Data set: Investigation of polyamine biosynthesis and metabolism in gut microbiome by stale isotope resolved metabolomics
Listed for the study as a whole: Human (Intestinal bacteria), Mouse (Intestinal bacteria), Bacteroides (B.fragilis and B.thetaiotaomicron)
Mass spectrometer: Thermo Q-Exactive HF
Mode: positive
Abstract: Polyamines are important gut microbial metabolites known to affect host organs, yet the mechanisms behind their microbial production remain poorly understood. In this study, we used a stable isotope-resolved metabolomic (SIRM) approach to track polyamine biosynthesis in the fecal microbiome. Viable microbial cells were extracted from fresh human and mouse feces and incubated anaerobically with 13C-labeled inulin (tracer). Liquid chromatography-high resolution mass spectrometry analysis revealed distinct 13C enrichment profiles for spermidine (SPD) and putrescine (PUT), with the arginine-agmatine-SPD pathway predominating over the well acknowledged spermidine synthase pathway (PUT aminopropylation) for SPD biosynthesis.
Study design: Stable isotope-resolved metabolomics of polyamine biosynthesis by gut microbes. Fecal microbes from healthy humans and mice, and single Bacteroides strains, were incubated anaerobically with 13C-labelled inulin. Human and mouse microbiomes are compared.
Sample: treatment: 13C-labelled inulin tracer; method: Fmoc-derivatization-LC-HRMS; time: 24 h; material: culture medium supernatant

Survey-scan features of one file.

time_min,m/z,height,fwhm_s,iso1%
3.15,80.0500,1.1e6,3,-
3.15,81.0704,2.2e6,1,-
3.17,80.0500,1.1e6,6,-
3.17,139.1116,1.5e6,16,-
3.18,79.0548,2.0e6,9,-
3.18,135.1167,1.4e6,5,-
3.18,81.0704,2.5e6,2,-
3.19,227.1387,5.3e5,7,14
3.19,130.1541,5.0e5,12,-
3.19,144.1745,7.8e5,7,-
3.20,300.1983,2.7e6,5,34
3.20,143.1429,9.4e5,328,-
3.20,249.0900,5.5e5,7,-
3.21,81.0704,2.3e6,1,9
3.21,75.0268,5.7e5,19,-
3.22,136.0214,1.9e6,8,-
3.22,251.0964,1.1e6,7,9
3.22,149.0447,6.3e5,9,-
3.22,344.2273,1.2e6,6,16
3.22,327.2007,5.5e5,6,22
3.22,130.1226,5.5e5,5,-
3.23,129.1274,9.9e5,29,-
3.23,232.0215,8.1e5,8,-
3.23,209.0056,6.3e5,9,6
3.24,272.1852,2.0e6,5,14
3.25,121.0648,1.2e6,3,-
3.25,97.0651,5.0e5,8,-
3.26,83.0860,7.8e5,3,-
3.26,81.0705,2.1e6,2,-
3.26,87.0809,9.7e5,16,-
3.26,193.0179,9.7e5,8,-
3.26,149.0447,5.8e5,3,-
3.27,249.1229,8.1e5,7,-
3.27,81.0704,2.5e6,13,-
3.27,130.1542,5.6e5,6,-
3.29,101.0964,1.7e6,3,-
3.29,121.0648,1.4e6,6,10
3.29,135.1167,1.3e6,9,-
3.29,113.0962,6.6e5,134,-
3.29,180.1016,2.4e6,6,12
3.29,139.1115,1.5e6,1,-
3.29,83.0860,7.9e5,5,-
3.32,274.1181,1.5e6,7,14
3.33,225.1230,1.3e6,7,14
3.33,80.0500,1.1e6,8,-
3.34,301.1405,8.1e5,1,-
3.34,158.9639,7.0e5,1,-
3.34,265.1154,6.9e5,3,-
3.34,130.1226,5.9e5,6,-
3.34,136.0214,1.8e6,3,-
3.35,172.0060,5.7e5,7,-
3.35,130.0651,4.9e5,9,-
3.36,136.0214,1.6e6,3,-
3.36,175.0161,1.6e6,7,-
3.36,149.0447,6.5e5,4,-
3.37,91.0394,1.8e6,3,-
3.37,149.9773,1.3e6,7,-
3.37,102.1280,1.2e6,5,-
3.37,291.1732,5.1e5,5,19
3.38,344.2061,8.0e5,5,20
3.39,101.0964,1.8e6,7,-
3.39,91.0394,1.8e6,3,-
3.39,176.0526,6.2e5,7,14
3.39,149.0447,5.6e5,2,-
3.39,102.0916,7.3e5,45,-
3.40,370.0859,1.0e6,7,-
3.40,229.1179,9.1e5,7,15
3.41,130.1540,5.2e5,9,-
3.41,149.0447,5.2e5,2,-
3.42,136.0214,1.7e6,2,-
3.42,135.1167,1.3e6,3,-
3.42,264.0443,1.2e6,9,-
3.42,80.0500,1.1e6,4,-
3.42,254.0599,6.5e5,10,12
3.42,388.0964,5.9e5,7,-
3.43,282.0556,6.0e5,9,18
3.43,79.0548,2.0e6,6,-
3.43,130.1543,5.1e5,12,-
3.45,300.1983,3.0e6,5,36
3.46,135.1167,1.3e6,8,-
3.46,115.0755,7.1e5,14,10
3.46,149.0447,5.9e5,5,-
3.47,87.0809,8.8e5,27,-
3.47,169.0758,1.9e6,6,14
3.48,251.0820,2.4e6,5,10
3.48,97.0651,5.7e5,52,-
3.49,128.9508,8.6e5,62,-
3.49,130.1226,5.5e5,3,7
3.50,101.0964,1.6e6,4,-
3.50,150.0265,1.0e6,82,-
3.50,80.0500,1.1e6,3,-
3.51,83.0860,7.6e5,32,-
3.52,136.0214,1.9e6,7,-
3.52,101.0964,1.4e6,2,-
3.52,245.0950,6.8e5,7,-
3.53,102.1280,1.3e6,10,-
3.53,81.0704,2.3e6,2,-
3.53,294.8607,6.6e5,5,51
3.53,278.1852,6.5e5,5,13
3.53,149.0447,5.7e5,5,-
3.53,130.1226,5.4e5,3,-
3.54,130.1544,5.3e5,9,-
3.55,219.1125,7.5e5,6,-
3.55,80.0500,1.0e6,1,-
3.56,188.0737,7.6e5,8,12
3.58,388.2534,1.4e6,6,-
3.58,229.1178,1.1e6,6,11
3.58,136.0214,1.7e6,3,-
3.58,172.1118,5.1e5,7,-
3.59,118.9621,5.9e5,6,-
3.59,130.1226,5.1e5,3,-
3.59,236.1124,5.0e5,7,-
3.60,134.0543,5.0e5,5,-
3.61,95.0859,6.7e5,84,-
3.62,81.0704,2.3e6,3,-
3.62,102.1280,1.2e6,2,-
3.62,263.1386,1.0e6,5,16
3.62,201.1310,6.2e5,7,-
3.62,277.1742,1.4e6,6,-
3.62,317.1667,1.1e6,6,-
3.62,130.1541,5.6e5,8,-
3.63,172.1328,6.8e5,6,-
3.64,312.2113,1.8e6,6,-
3.64,136.0214,1.7e6,5,-
3.64,294.1816,1.0e6,6,-
3.64,213.1585,9.1e5,6,-
3.64,184.1603,6.0e5,5,-
3.65,260.1672,3.0e6,6,-
3.65,341.2460,1.2e6,7,-
3.65,230.1656,9.1e5,6,-
3.65,259.1638,9.0e5,6,-
3.65,231.1161,6.3e5,6,-
3.65,249.1793,4.8e5,5,-
3.66,79.0548,2.0e6,16,-
3.66,293.1693,1.2e6,6,-
3.66,170.1172,7.7e5,8,-
3.67,102.1280,1.2e6,4,-
3.67,120.0389,9.1e5,3,-
3.67,270.1816,7.3e5,6,-
3.68,130.1543,5.5e5,10,-
3.69,80.0500,1.1e6,17,-
3.69,130.1226,5.6e5,2,-
3.69,87.0445,6.6e5,47,-
3.70,135.1167,1.3e6,11,-
3.70,227.0808,6.5e5,5,18
3.71,91.0394,1.8e6,16,-
3.71,207.1125,1.4e6,5,12
3.71,261.1229,8.4e5,8,18
3.72,300.2165,7.9e5,5,18
3.72,102.0133,5.1e5,52,-
3.73,149.0447,5.2e5,2,-
3.73,245.0951,4.9e5,6,-
3.74,328.1762,2.0e6,9,17
3.74,225.0426,7.8e5,182,-
3.74,224.0406,2.1e6,6,-
3.74,118.0322,1.9e6,6,-
3.74,183.1126,1.1e6,10,10
3.74,248.0292,7.1e5,6,-
3.75,208.0368,5.1e5,6,-
3.75,416.2272,1.5e6,7,23
3.77,350.2061,9.7e5,6,42
3.78,130.1541,5.8e5,7,-
3.78,236.0583,5.6e5,6,-
3.78,277.1543,2.8e6,6,17
3.78,130.0499,5.8e5,7,-
3.78,149.0447,5.7e5,3,-
3.79,219.1125,2.9e6,5,-
3.79,81.0704,2.4e6,4,-
3.79,85.0653,9.7e5,30,-
3.80,432.2797,1.5e6,5,18
3.80,183.0915,1.1e6,6,-
3.80,258.0402,5.0e5,5,-
3.81,91.0394,1.7e6,3,-
3.81,149.0447,5.3e5,1,-
3.82,149.0447,5.5e5,3,-
3.83,136.0214,1.8e6,10,-
3.85,130.1543,5.7e5,10,-
3.86,136.0214,1.7e6,6,-
3.86,81.0704,2.3e6,3,-
3.86,135.1167,1.2e6,7,-
3.87,80.0500,1.1e6,2,-
3.88,120.0237,9.2e5,47,-
3.90,130.1227,5.6e5,4,-
3.90,101.0964,1.6e6,4,-
3.90,108.0527,1.1e6,6,-
3.91,292.1569,1.6e6,5,-
3.91,291.1536,4.8e5,5,-
3.91,233.1256,6.4e5,6,-
3.91,149.0447,6.2e5,4,-
3.91,211.1523,5.3e5,6,18
3.93,211.1543,8.7e5,5,11
3.93,211.1334,8.3e5,6,8
3.93,211.1354,7.6e5,4,9
3.93,243.1124,6.4e5,5,24
3.93,312.1491,5.6e5,5,-
3.93,183.1489,5.3e5,5,-
3.93,183.1126,1.7e6,6,-
3.93,155.1176,6.0e5,5,7
3.94,114.0915,2.5e6,2,-
3.95,81.0704,2.3e6,4,-
